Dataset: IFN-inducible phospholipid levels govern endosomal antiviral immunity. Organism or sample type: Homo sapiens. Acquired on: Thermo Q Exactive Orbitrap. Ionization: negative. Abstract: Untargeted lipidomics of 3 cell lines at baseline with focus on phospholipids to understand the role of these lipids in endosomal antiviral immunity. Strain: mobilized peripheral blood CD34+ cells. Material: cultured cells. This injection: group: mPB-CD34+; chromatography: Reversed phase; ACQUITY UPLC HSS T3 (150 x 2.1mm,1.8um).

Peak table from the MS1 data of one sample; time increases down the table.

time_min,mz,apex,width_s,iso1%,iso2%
14.34,792.581,1.7e4,32,-,-
14.34,856.609,1.2e4,57,-,-
14.34,896.658,9.3e3,24,-,-
14.34,161.885,7.2e3,7,-,-
14.36,230.987,1.1e4,71,-,-
14.36,210.932,1.0e4,37,-,-
14.36,244.986,9.8e3,65,-,-
14.36,832.657,8.5e3,37,-,-
14.36,835.527,8.5e3,17,-,-
14.36,777.565,8.2e3,14,-,-
14.36,852.611,7.7e3,10,-,-
14.36,350.196,7.4e3,18,-,-
14.39,281.108,2.3e4,312,-,-
14.39,825.621,1.3e4,145,-,-
14.39,171.027,8.3e3,11,-,-
14.39,994.698,7.5e3,7,-,-
14.41,213.016,1.3e4,185,-,-
14.41,515.392,1.1e4,86,-,-
14.41,437.110,1.1e4,26,-,-
14.41,298.248,8.0e3,32,-,-
14.41,325.166,7.7e3,10,-,-
14.41,761.622,7.5e3,10,-,-
14.43,341.129,2.8e4,325,-,-
14.43,1002.813,8.7e3,10,-,-
14.43,440.153,8.5e3,44,-,-
14.43,762.477,8.1e3,16,-,-
14.46,996.670,9.3e3,42,91,-
14.46,1014.680,8.6e3,56,87,-
14.46,191.843,6.9e3,8,-,-
14.48,697.613,2.6e4,11,43,-
14.48,298.944,2.3e4,75,-,-
14.48,1205.965,1.5e4,79,-,-
14.48,694.638,1.1e4,13,-,-
14.48,935.732,1.0e4,50,-,-
14.48,266.152,9.6e3,71,-,-
14.48,252.948,8.7e3,18,-,-
14.48,922.717,8.3e3,17,-,-
14.50,936.704,2.8e4,213,-,-
14.50,212.979,2.3e4,201,-,-
14.50,844.654,1.9e4,227,-,-
14.50,723.581,1.7e4,7,-,-
14.50,180.989,8.5e3,10,-,-
14.50,287.995,7.5e3,16,-,-
14.50,1479.987,7.0e3,8,-,-
14.53,680.623,1.6e4,13,48,-
14.53,1105.971,1.4e4,74,-,-
14.53,607.366,1.2e4,56,-,-
14.53,759.503,1.1e4,40,-,-
14.53,293.983,9.3e3,9,-,-
14.53,709.533,9.1e3,23,-,-
14.53,155.874,7.1e3,11,-,-
14.53,915.693,6.5e3,9,-,-
14.55,938.635,9.2e3,13,-,-
14.55,228.951,8.7e3,40,-,-
14.55,223.020,7.6e3,8,-,-
14.57,759.620,2.3e4,233,-,-
14.57,737.598,2.0e4,6,-,-
14.57,879.669,1.5e4,222,-,-
14.57,492.167,1.1e4,58,-,-
14.57,332.272,8.8e3,71,-,-
14.57,833.656,8.6e3,27,-,-
14.57,250.146,8.3e3,19,-,-
14.57,474.340,7.9e3,11,-,-
14.57,185.082,7.8e3,12,-,-
14.59,473.308,1.1e4,107,-,-
14.59,801.607,1.0e4,33,-,-
14.59,729.638,9.3e3,7,-,-
14.61,511.185,7.4e3,8,-,-
14.62,295.229,1.1e4,112,-,-
14.62,373.012,1.1e4,34,-,-
14.62,353.202,9.5e3,39,-,-
14.62,214.190,7.9e3,7,-,-
14.62,208.940,7.9e3,36,-,-
14.62,249.154,7.3e3,8,-,-
14.64,1002.813,1.1e4,40,-,-
14.64,324.156,1.1e4,95,-,-
14.64,521.330,8.9e3,49,-,-
14.64,366.145,7.0e3,31,-,-
14.64,656.397,6.1e3,9,-,-
14.66,675.395,8.1e3,8,-,-
14.66,800.621,8.0e3,28,-,-
14.66,187.010,6.7e3,11,-,-
14.66,713.418,6.6e3,10,-,-
14.68,700.531,1.1e4,22,-,-
14.68,151.040,8.5e3,34,-,-
14.68,802.607,7.5e3,8,-,-
14.68,952.651,7.2e3,12,-,-
14.71,478.151,1.4e4,139,-,-
14.71,520.155,7.3e3,14,-,-
14.73,423.163,1.1e4,139,-,-
14.73,509.156,1.0e4,63,-,-
14.73,151.012,9.3e3,35,-,-
14.73,196.025,8.6e3,39,-,-
14.73,275.931,7.2e3,22,-,-
14.75,238.970,8.2e3,10,-,-
14.75,448.139,8.1e3,13,-,-
14.75,422.081,7.6e3,23,-,-
14.75,1479.987,7.3e3,15,-,-
14.75,235.932,7.3e3,9,-,-
14.75,197.021,6.9e3,11,-,-
14.75,419.241,6.8e3,9,-,-
14.77,737.597,1.6e4,5,-,-
14.77,920.607,1.1e4,22,-,-
14.77,537.324,1.1e4,65,-,-
14.77,615.541,7.0e3,10,-,-
14.79,204.925,1.2e4,248,-,-
14.79,522.325,1.1e4,124,-,-
14.79,355.113,1.1e4,68,-,-
14.79,922.717,9.0e3,22,-,-
14.79,772.456,9.0e3,27,-,-
14.79,469.268,7.7e3,30,-,-
14.79,170.945,5.8e3,7,-,-
14.82,268.069,1.4e4,299,-,-
14.82,429.959,8.5e3,10,-,-
14.82,726.547,6.9e3,19,-,-
14.82,587.510,6.8e3,17,-,-
14.84,201.848,6.8e3,10,-,-
14.84,837.560,6.8e3,16,-,-
14.86,380.161,2.2e4,254,-,-
14.86,197.963,1.1e4,79,-,-
14.86,483.330,9.5e3,15,-,-
14.86,219.978,9.4e3,50,-,-
14.86,972.634,6.6e3,17,-,-
14.88,347.955,1.1e4,61,-,-
14.88,293.983,8.0e3,38,-,-
14.88,287.995,8.0e3,7,-,-
14.88,893.685,7.8e3,30,-,-
14.88,270.976,7.7e3,15,-,-
14.88,161.936,6.2e3,7,-,-
14.89,404.106,9.3e3,81,-,-
14.89,996.670,9.2e3,28,-,-
14.89,703.416,8.8e3,10,-,-
14.89,1165.991,7.2e3,25,-,-
14.89,511.185,6.9e3,6,-,-
14.91,797.597,1.2e4,227,-,-
14.91,765.582,8.8e3,41,-,-
14.91,151.040,8.8e3,24,-,-
14.91,305.083,7.9e3,16,-,-
14.91,215.166,7.4e3,11,-,-
14.91,334.952,6.8e3,19,-,-
14.91,325.152,6.1e3,6,-,-
14.93,289.904,8.9e3,8,-,-
14.93,709.533,8.7e3,12,-,-
14.93,155.874,7.9e3,17,-,-
14.93,927.682,7.0e3,9,-,-
14.95,519.151,2.4e4,276,-,-
14.95,876.684,1.4e4,26,-,-
14.95,437.110,1.0e4,7,-,-
14.95,954.623,9.3e3,30,-,-
14.95,454.107,8.6e3,17,-,-
14.95,316.922,6.8e3,12,-,-
14.95,239.068,6.8e3,16,-,-
14.97,361.971,1.3e4,77,-,-
14.97,916.699,6.6e3,6,-,-
14.99,861.702,1.2e4,41,-,-
14.99,536.169,8.1e3,11,-,-
14.99,203.930,7.0e3,9,-,-
15.01,544.282,8.3e3,16,-,-
15.03,211.979,1.2e4,79,-,-
15.03,227.129,7.2e3,13,-,-
15.03,193.840,6.7e3,11,-,-
15.05,896.659,1.1e4,32,-,-
15.05,339.328,6.6e3,8,-,-
15.05,211.930,5.9e3,7,-,-
15.07,422.208,1.1e4,18,-,-
15.07,160.072,9.7e3,58,-,-
15.09,150.001,2.0e4,39,-,-
15.09,489.193,1.9e4,74,-,-
15.09,543.165,1.5e4,79,-,-
15.09,1425.988,1.4e4,22,-,-
15.09,191.108,1.4e4,201,-,-
15.09,941.699,1.3e4,34,48,-
15.09,211.063,1.2e4,111,-,-
15.09,935.732,1.0e4,19,-,-
15.09,757.409,9.8e3,18,-,-
15.09,801.608,9.2e3,19,-,-
15.09,250.146,8.9e3,28,-,-
15.09,832.661,8.9e3,13,-,-
15.09,197.021,8.6e3,14,-,-
15.09,1005.977,8.3e3,5,-,-
15.09,249.154,8.1e3,22,-,-
15.09,325.166,6.8e3,6,-,-
15.09,289.088,5.8e3,11,-,-
15.11,365.142,3.3e4,272,-,-
15.11,874.713,3.1e4,38,-,-
15.11,395.132,1.1e4,141,-,-
15.11,418.216,1.0e4,12,-,-
15.11,559.310,7.8e3,21,-,-
15.11,431.198,7.8e3,24,-,-
15.11,311.136,7.7e3,36,-,-
15.11,411.096,6.6e3,10,-,-
15.13,461.162,2.5e4,155,-,-
15.13,215.052,2.1e4,254,-,-
15.13,371.157,1.2e4,82,-,-
15.13,529.149,1.2e4,60,-,-
15.13,993.697,1.1e4,65,-,-
15.13,557.180,1.1e4,56,-,-
15.13,527.292,9.1e3,25,-,-
15.13,645.534,8.3e3,13,-,-
15.15,475.177,3.0e4,114,-,-
15.15,878.670,2.9e4,230,-,-
15.15,206.007,2.2e4,188,-,-
15.15,279.967,1.3e4,70,-,-
15.15,770.575,9.7e3,20,-,-
15.15,762.477,9.3e3,36,-,-
15.15,419.241,9.2e3,19,-,-
15.15,252.948,8.8e3,27,-,-
15.15,951.649,8.7e3,60,-,-
15.15,179.071,8.4e3,35,-,-
15.15,1399.969,8.2e3,13,-,-
15.15,699.443,7.5e3,10,-,-
15.15,491.322,7.2e3,17,-,-
15.15,153.103,6.6e3,10,-,-
15.18,189.017,2.6e4,134,-,-
15.18,979.681,1.5e4,224,-,-
15.18,453.306,1.1e4,106,-,-
15.18,1454.008,7.7e3,12,-,-
15.18,615.542,7.4e3,18,-,-
15.18,997.684,6.0e3,7,-,-
15.20,807.631,2.8e4,227,-,-
15.20,379.270,2.4e4,254,-,-
15.20,933.730,2.4e4,209,93,-
15.20,865.594,2.3e4,231,-,-
15.20,203.033,1.8e4,64,-,-
15.20,409.407,1.5e4,8,-,-
15.20,196.994,1.1e4,109,-,-
15.20,474.340,9.0e3,32,-,-
15.20,350.196,8.5e3,39,-,-
15.20,451.311,8.3e3,45,-,-
15.20,277.029,8.3e3,10,-,-
15.22,891.683,2.0e4,216,77,-
15.22,718.543,1.5e4,13,-,-
15.22,778.573,1.3e4,12,59,-
15.22,405.225,1.2e4,38,-,-
15.22,433.257,1.1e4,28,-,-
15.22,307.079,1.0e4,75,-,-
15.22,938.636,9.4e3,38,-,-
15.22,833.614,9.2e3,26,-,-
15.22,826.562,8.9e3,10,-,-
15.22,587.510,8.8e3,10,-,-
15.22,994.698,7.9e3,14,-,-
15.22,867.596,7.8e3,8,-,-
15.22,420.325,7.6e3,8,-,-
15.25,797.405,1.7e4,10,-,-
15.25,1426.989,1.2e4,24,-,-
15.25,875.715,1.1e4,39,-,-
15.25,520.354,1.0e4,75,-,-
15.25,755.357,9.4e3,6,-,-
15.27,919.606,3.3e4,12,-,-
15.27,720.655,1.2e4,6,-,-
15.27,737.645,9.2e3,7,-,-
15.27,881.613,8.2e3,31,-,-
15.27,878.560,8.1e3,8,-,-
15.29,507.150,9.8e3,8,-,-
15.32,178.888,3.3e4,17,-,-
15.32,223.021,2.8e4,7,-,-
15.32,163.888,2.7e4,7,-,-
15.32,157.885,2.5e4,7,-,-
15.32,258.902,2.4e4,7,-,-
15.32,160.887,2.3e4,8,-,-
15.32,187.098,2.1e4,25,-,-
15.32,173.082,1.8e4,10,-,-
15.32,172.890,1.2e4,18,-,-
15.34,364.953,2.1e4,4,-,-
15.34,171.066,1.9e4,10,-,-
15.34,387.028,1.6e4,30,-,-
15.34,509.150,1.5e4,10,-,-
15.34,774.569,1.3e4,8,-,-
15.34,506.150,7.5e3,10,-,-
15.36,216.854,3.4e4,14,-,-
15.36,253.867,3.3e4,10,-,-
15.36,203.056,3.2e4,4,-,-
15.36,161.045,3.0e4,4,-,-
15.36,250.868,2.8e4,8,-,-
15.36,673.485,2.5e4,8,-,-
15.36,426.810,2.4e4,4,-,-
15.36,431.808,2.2e4,4,-,-
15.36,252.866,1.9e4,6,-,-
15.36,258.869,1.8e4,10,-,-
15.36,434.807,1.8e4,4,-,-
15.36,725.517,1.8e4,6,-,-
15.36,723.501,1.6e4,7,-,-
15.36,269.177,1.6e4,8,-,-
15.36,255.867,1.6e4,11,-,-
15.36,816.580,1.5e4,4,-,-
15.36,774.533,1.5e4,7,-,-
15.36,524.302,1.3e4,10,-,-
15.36,247.019,1.2e4,10,-,-
15.36,802.565,1.1e4,6,-,-
15.36,1479.986,9.9e3,42,-,-
15.38,172.958,3.0e4,13,-,-
15.38,701.516,2.6e4,8,33,-
15.38,437.269,2.3e4,7,-,-
15.38,699.501,1.6e4,7,60,-
15.38,482.257,1.6e4,4,-,-
15.38,177.903,1.5e4,10,-,-
15.38,177.895,1.3e4,6,-,-
15.38,260.884,9.8e3,7,-,-
15.38,338.859,9.3e3,13,-,-
15.38,219.861,8.4e3,7,-,-
15.41,320.853,3.3e4,8,-,-
15.41,243.873,3.2e4,10,24,-
15.41,273.884,3.1e4,8,-,-
15.41,273.861,2.3e4,13,-,-
15.41,188.884,2.1e4,17,-,-
15.41,246.982,1.9e4,62,-,-
15.41,282.919,1.8e4,14,-,-
15.41,154.975,1.8e4,8,-,-
15.41,222.860,1.7e4,10,-,-
15.41,351.839,1.7e4,7,-,-
15.41,267.863,1.5e4,11,-,-
15.41,280.918,1.3e4,15,-,-
15.41,428.818,1.2e4,6,-,-
15.41,336.797,8.2e3,7,-,-
15.41,216.862,7.9e3,8,-,-
15.41,220.860,7.8e3,10,-,-
15.41,281.919,7.7e3,8,-,-
15.41,232.062,6.3e3,21,-,-
15.41,537.286,5.6e3,12,-,-
15.43,181.857,3.3e4,16,-,-
15.43,191.884,2.9e4,19,-,-
15.43,426.024,2.8e4,12,-,-
15.43,274.858,2.8e4,13,-,-
15.43,260.819,2.5e4,11,-,-
15.43,248.974,2.5e4,25,-,-
15.43,354.063,2.3e4,15,-,-
15.43,207.879,2.3e4,14,-,-
15.43,259.820,2.2e4,11,-,-
15.43,175.889,1.8e4,19,-,-
15.43,256.821,1.7e4,12,-,-
15.43,205.878,1.5e4,14,-,-
15.43,261.820,1.5e4,10,-,-
15.43,190.883,1.4e4,17,-,-
15.43,279.919,1.4e4,12,-,-
15.43,276.920,1.3e4,12,-,-
15.43,201.880,1.2e4,12,-,-
15.43,275.863,1.2e4,10,-,-
15.43,278.918,1.1e4,8,-,-
15.43,344.857,1.0e4,10,-,-
15.43,245.825,1.0e4,11,-,-
15.43,319.848,1.0e4,7,-,-
15.43,337.798,1.0e4,7,-,-
15.43,220.900,9.4e3,11,-,-
15.43,209.881,9.4e3,11,-,-
15.43,294.810,9.1e3,12,-,-
15.43,292.809,8.6e3,7,-,-
15.43,218.899,7.1e3,10,-,-
15.43,150.889,6.7e3,18,-,-
15.43,425.817,6.3e3,6,-,-
15.43,257.213,4.9e3,33,-,-
15.43,216.013,4.3e3,9,-,-
15.45,214.847,3.3e4,17,-,-
15.45,236.894,3.2e4,12,-,-
15.45,184.859,3.0e4,18,-,-
15.45,192.883,2.8e4,19,-,-
15.45,230.896,1.9e4,11,-,-
15.45,196.895,1.9e4,25,-,-
15.45,193.884,1.8e4,19,-,-
15.45,176.887,1.7e4,18,-,-
15.45,386.948,1.6e4,18,-,-
15.45,244.863,1.5e4,11,-,-
15.45,213.847,1.5e4,14,-,-
15.45,258.819,1.1e4,10,-,-
15.45,383.949,1.1e4,14,-,-
15.45,264.822,1.0e4,11,-,-
15.45,314.907,9.2e3,15,-,-
15.45,194.878,8.8e3,16,-,-
15.45,318.878,8.5e3,18,-,-
15.45,203.878,8.0e3,11,-,-
15.45,410.989,7.8e3,12,-,-
15.45,432.950,6.6e3,29,-,-
15.45,194.915,6.5e3,10,-,-
15.45,340.859,5.0e3,28,-,-
15.48,220.878,2.7e4,13,-,-
15.48,234.893,2.4e4,12,-,-
15.48,233.895,2.4e4,11,-,-
15.48,505.990,2.2e4,11,-,-
15.48,221.025,1.5e4,14,-,-
15.48,191.020,1.5e4,15,-,-
15.48,235.895,1.3e4,11,-,-
15.48,200.955,1.3e4,37,-,-
15.48,212.846,1.3e4,18,-,-
15.48,196.879,1.2e4,17,-,-
15.48,216.849,1.2e4,16,-,-
15.48,350.947,1.2e4,30,-,-
15.48,206.879,1.1e4,8,-,-
15.48,211.846,9.5e3,12,-,-
15.48,528.969,7.9e3,12,-,-
15.48,312.911,5.6e3,14,-,-
15.48,308.910,5.5e3,8,-,-
15.48,234.915,5.5e3,7,-,-
15.48,250.146,4.2e3,36,-,-
15.48,186.939,4.0e3,18,-,-
15.48,264.843,4.0e3,11,-,-
15.48,276.853,3.9e3,8,-,-
15.50,364.962,3.2e4,40,-,-
15.50,188.888,3.2e4,11,-,-
15.50,184.890,3.0e4,14,-,-
15.50,158.886,2.7e4,15,-,-
15.50,260.893,2.6e4,29,-,-
